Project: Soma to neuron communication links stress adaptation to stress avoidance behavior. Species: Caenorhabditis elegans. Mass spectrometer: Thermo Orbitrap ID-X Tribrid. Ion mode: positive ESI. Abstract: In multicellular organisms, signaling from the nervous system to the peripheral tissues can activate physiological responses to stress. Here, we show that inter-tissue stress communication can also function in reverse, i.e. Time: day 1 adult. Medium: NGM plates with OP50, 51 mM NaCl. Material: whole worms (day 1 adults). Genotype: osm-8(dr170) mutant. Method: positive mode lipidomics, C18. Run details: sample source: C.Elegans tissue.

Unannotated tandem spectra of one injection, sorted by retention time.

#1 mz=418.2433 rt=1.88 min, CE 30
88.1119 100
97.0643 77
59.0604 67
123.0807 54

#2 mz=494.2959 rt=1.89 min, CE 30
97.0643 100
89.1012 96
94.5290 93
151.4289 92
476.5128 84
75.1443 84
71.3524 80

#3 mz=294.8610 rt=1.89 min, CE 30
123.0805 100
62.0601 95
277.2164 75
115.9380 44

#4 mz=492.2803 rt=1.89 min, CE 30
202.1078 100
363.1731 45
123.1172 44
216.1228 43
59.0602 31
371.2599 22

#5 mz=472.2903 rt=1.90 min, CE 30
59.0605 100
258.1707 71
111.8815 62
462.5448 47
88.1121 44
90.1146 43

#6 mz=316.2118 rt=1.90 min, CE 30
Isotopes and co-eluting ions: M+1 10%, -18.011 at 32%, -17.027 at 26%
316.2134 100
102.0913 81
216.1232 37
111.0441 34
221.1176 24
123.1173 22
88.0913 22

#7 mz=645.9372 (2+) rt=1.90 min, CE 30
645.9364 100
184.0739 18
341.2444 16
868.5538 16
140.1438 14
476.3188 13
202.1078 13
184.1696 13
495.8441 11
375.7668 11
517.3561 10
824.5308 9
476.8217 9
284.1859 8
485.2891 8
423.3225 7
1108.7075 7
325.7246 6
166.1590 6
1107.7026 6
495.3511 5
903.0754 5

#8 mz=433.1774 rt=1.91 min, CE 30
119.0855 100
59.0603 24
206.8526 16

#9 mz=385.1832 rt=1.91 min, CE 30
88.1127 100
137.0565 93
109.0651 88
274.9262 87
84.1156 81
322.3671 67

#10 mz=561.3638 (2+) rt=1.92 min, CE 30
216.1230 100
313.2171 97
312.7151 96
454.8011 74
825.5349 65
123.1169 65
202.1080 63
298.2014 62
140.1439 53
341.2447 49
171.1255 42
495.8423 36
299.2059 35
166.1589 32
542.3488 31
824.5406 29
285.1859 28
284.1877 28
454.3031 25
141.1469 24
541.3403 23
485.2878 22

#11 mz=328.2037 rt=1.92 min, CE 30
230.0939 100
174.0311 33
286.1569 8
79.5060 6
93.4447 6
71.3692 5
217.5339 5
125.6634 5

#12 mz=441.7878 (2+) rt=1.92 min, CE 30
334.7280 100
441.7920 77
284.6828 52
216.1243 51
123.1165 37
123.0414 30
335.2299 29
391.7468 29
212.9420 26
739.4349 26

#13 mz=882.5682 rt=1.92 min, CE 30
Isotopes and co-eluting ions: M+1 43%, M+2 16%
184.0731 100
882.5693 81
184.1692 29
298.1999 20
216.1233 19
499.2993 16
782.4848 12
467.3485 12
668.4473 12
581.3773 11
166.1594 9
385.2690 8
123.1167 8
185.0766 7
285.1777 6
367.2651 6
788.5841 6
202.1059 6

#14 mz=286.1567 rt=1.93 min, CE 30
268.2638 100
230.0952 54
174.0315 47
238.2517 15
251.2013 11
230.1222 10
71.0252 10
250.2523 9

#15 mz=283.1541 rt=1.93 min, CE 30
137.1329 100
127.1110 85
104.9926 81
283.1553 80
123.0804 71
153.1272 69
155.1045 68
109.1010 64
69.0702 58
63.0823 57
148.0413 56
219.1752 56
83.0859 53

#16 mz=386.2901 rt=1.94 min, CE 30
88.1120 100
58.6746 34
306.2554 33
50.5043 30

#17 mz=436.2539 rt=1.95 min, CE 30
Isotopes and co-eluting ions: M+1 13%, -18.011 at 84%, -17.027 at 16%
99.0442 100
59.0603 78
372.7408 62
341.8623 61

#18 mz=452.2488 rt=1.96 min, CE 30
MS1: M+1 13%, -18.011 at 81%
88.1119 100
97.0647 97
99.9354 92
236.8262 90

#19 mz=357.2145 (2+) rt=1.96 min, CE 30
216.1231 100
250.1545 93
123.1166 51
143.0941 44
416.2260 36
159.0651 34
250.6549 32
202.1077 24
357.2152 22
217.1268 15
115.0388 13
88.1120 11
538.3326 9
251.1554 9
220.8635 8
183.1015 8
99.0438 7
202.3613 7
692.2679 7
81.0698 7
157.7694 7

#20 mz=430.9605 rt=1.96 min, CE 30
123.1171 100
202.1062 79
102.0914 71
312.7168 69
88.1121 67
75.0199 53
334.7287 53
380.3271 47
59.0604 45
383.3893 43

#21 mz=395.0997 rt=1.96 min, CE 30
282.9758 100
105.0334 71
256.9954 54
149.0233 41
264.9648 40
238.9861 31
206.2001 20
229.7942 20
331.0258 20
339.2371 19
238.9313 19

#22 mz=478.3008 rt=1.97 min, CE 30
99.0443 100
139.0384 66
469.8680 66
242.7915 66
145.8624 64

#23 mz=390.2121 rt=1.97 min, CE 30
88.1120 100
60.9144 77
95.0853 70
79.4175 66
88.6677 65
112.7766 59

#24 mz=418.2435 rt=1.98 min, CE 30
99.0442 100
95.0848 94
97.0642 78
118.9663 78
352.2376 73
205.1482 69

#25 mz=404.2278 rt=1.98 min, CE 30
97.0644 100
88.1120 97
156.9054 79
280.9015 78
380.0527 77
128.1346 77

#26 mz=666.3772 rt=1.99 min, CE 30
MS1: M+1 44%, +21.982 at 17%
184.0731 100
184.0519 4

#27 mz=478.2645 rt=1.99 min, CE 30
125.3937 100
54.7361 92
385.5256 90
78.9246 90
90.6301 89
160.0786 86
60.1019 81
127.3781 80
310.3180 79

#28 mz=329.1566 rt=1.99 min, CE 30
231.0980 100
230.0954 47
174.0309 35
221.8179 24
123.0798 22
55.9708 21
130.1162 20
271.0637 20

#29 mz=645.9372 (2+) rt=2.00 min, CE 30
645.9371 100
184.0740 23
341.2455 23
140.1438 20
476.3153 19
184.1701 18
868.5640 17
595.8929 16
517.3586 14
202.1083 14
375.7699 12
423.3260 11
495.8416 11
485.2872 11
285.1823 8
166.1593 8
869.5591 7
1108.7094 7
334.7279 7
302.1940 6
596.3951 6
495.3443 6

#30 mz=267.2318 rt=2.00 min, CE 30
98.9840 100
155.0467 12

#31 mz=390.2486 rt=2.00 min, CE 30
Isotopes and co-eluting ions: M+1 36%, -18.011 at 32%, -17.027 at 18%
169.0849 100
88.1119 92
67.8836 89
284.4788 88
79.6180 83
136.7581 81
113.7181 78

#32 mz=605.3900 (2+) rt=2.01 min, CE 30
605.3959 100
216.1232 46
184.0734 38
1026.6179 23
567.3676 20
912.5758 17
498.3285 15
356.7424 11
180.7467 11
180.0154 11
184.0063 11
184.7600 10

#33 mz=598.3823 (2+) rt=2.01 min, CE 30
598.3865 100
246.1329 59
476.3191 30
375.7660 29
334.7281 24
476.8180 22
202.1072 22
1012.5994 19
868.5554 17
1033.7314 15
214.4843 13
124.9089 13
134.9390 12
190.0783 12

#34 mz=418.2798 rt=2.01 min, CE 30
251.9511 100
88.1124 93
99.0444 82
74.0967 80
163.0744 77

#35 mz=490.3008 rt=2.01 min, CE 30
88.1118 100
119.2956 61
100.7622 57

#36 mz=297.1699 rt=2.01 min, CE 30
279.2329 100
51.9806 64
123.1171 61
123.0799 58

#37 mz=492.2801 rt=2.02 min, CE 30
284.6841 100
363.1709 82
123.1172 74
216.1234 59
391.7455 44
285.1848 31
99.0440 31
105.0654 30
59.0605 27

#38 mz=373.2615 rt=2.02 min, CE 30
230.0944 100
286.1572 58
112.9447 14
303.0479 13
174.0328 13
287.8623 13
109.0160 12
65.8831 11

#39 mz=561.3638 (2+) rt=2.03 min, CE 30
561.3632 100
312.7148 56
216.1228 45
202.1065 34
824.5214 29
298.2013 28
123.1168 23
454.3063 21
341.2428 18
313.2166 17
140.1437 16
495.3430 16
485.2858 15
454.8068 14
541.3490 14
432.7834 11
166.1595 11
825.5295 10
284.1857 10
353.7560 9
325.7248 9
423.3238 8

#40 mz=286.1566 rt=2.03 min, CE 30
230.0938 100
174.0314 79
268.2619 46
274.1663 9
56.9609 8
75.9793 8

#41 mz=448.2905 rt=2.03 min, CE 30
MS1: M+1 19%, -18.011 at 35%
88.1119 100
102.3771 44
174.4171 39
109.0643 39
267.2180 38
130.8138 37
126.6274 37
152.4876 36

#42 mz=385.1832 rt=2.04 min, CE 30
97.0647 100
123.0411 90
95.0858 85
109.0646 78
127.8913 71

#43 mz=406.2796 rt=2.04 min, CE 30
88.1115 100
97.0652 91
50.9705 77
190.8430 67
89.9699 67

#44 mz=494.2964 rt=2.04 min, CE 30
184.0733 100
66.6275 6
390.8586 5
60.6898 5

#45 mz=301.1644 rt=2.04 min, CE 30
245.0759 100

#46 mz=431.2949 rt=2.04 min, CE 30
119.0854 100
123.1166 100
312.7173 67
202.1074 66
59.0603 58
122.9062 54
88.1116 54
58.0653 53
429.0312 50
85.9067 44
400.1414 43

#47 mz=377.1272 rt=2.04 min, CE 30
279.0536 100
261.0425 48
297.0649 45
235.0619 28
377.1257 23
360.3091 23
245.7705 22
97.0642 20

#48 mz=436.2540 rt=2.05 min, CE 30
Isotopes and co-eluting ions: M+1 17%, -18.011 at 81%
68.4476 100
70.6501 100
197.0591 99
130.9936 95
75.7478 90
63.7888 82
86.1058 82

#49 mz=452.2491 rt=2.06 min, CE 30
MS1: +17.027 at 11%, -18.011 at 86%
311.2586 100
87.8792 34
78.3001 31
70.5665 29

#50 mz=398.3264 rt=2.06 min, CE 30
85.0285 100
398.3265 73
199.0731 41
184.0728 32
119.0853 31
101.0958 31
88.1111 28
97.0646 28
139.0020 27
109.1012 26

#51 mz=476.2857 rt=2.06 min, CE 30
335.2583 100
363.1730 34
362.2388 34
97.0646 33

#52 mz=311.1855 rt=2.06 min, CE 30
109.1006 100
244.3787 82
63.6345 77
52.3635 76
63.0361 65
72.4020 65
106.1738 64
179.9780 64
113.4991 61

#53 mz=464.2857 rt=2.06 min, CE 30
323.2579 100
257.7397 47
414.9798 46
246.1946 46
382.3674 42
443.1067 39

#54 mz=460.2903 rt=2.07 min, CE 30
119.0850 100
135.0812 36
132.7578 22
115.2597 20
240.0253 19
68.8200 19
79.1758 15

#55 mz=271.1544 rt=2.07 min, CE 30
62.0600 100
52.1096 21
229.5307 20
125.0971 19
69.8303 19

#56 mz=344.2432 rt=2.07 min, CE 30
69.6129 100
269.3321 99

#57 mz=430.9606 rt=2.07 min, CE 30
123.1166 100
202.1083 100
216.0915 84
216.1216 77
349.8371 73
51.0419 68
154.1647 65
57.0333 61

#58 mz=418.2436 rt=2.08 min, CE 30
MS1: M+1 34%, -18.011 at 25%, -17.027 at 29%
59.0602 100
119.7604 92
237.7288 91
96.3814 83
97.0645 83
234.3742 82

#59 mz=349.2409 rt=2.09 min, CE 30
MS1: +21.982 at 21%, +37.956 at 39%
89.0594 100
109.1010 53
346.8923 49
78.8701 48
57.0699 47
201.0964 40

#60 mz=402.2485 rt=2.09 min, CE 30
97.0302 100
67.6035 95
191.4805 95
231.4841 89
304.9444 89
56.5953 82

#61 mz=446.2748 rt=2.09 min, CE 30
227.0844 100
88.1126 95
136.8365 85
398.0527 79

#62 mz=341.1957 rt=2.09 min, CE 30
123.0806 100
53.8139 86
109.1011 79
139.7872 75
209.0296 75
146.3727 75
58.4129 72
108.2959 71
62.6687 67

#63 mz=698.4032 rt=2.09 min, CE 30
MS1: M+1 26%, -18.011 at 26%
184.0731 100
581.2597 4
108.8658 3
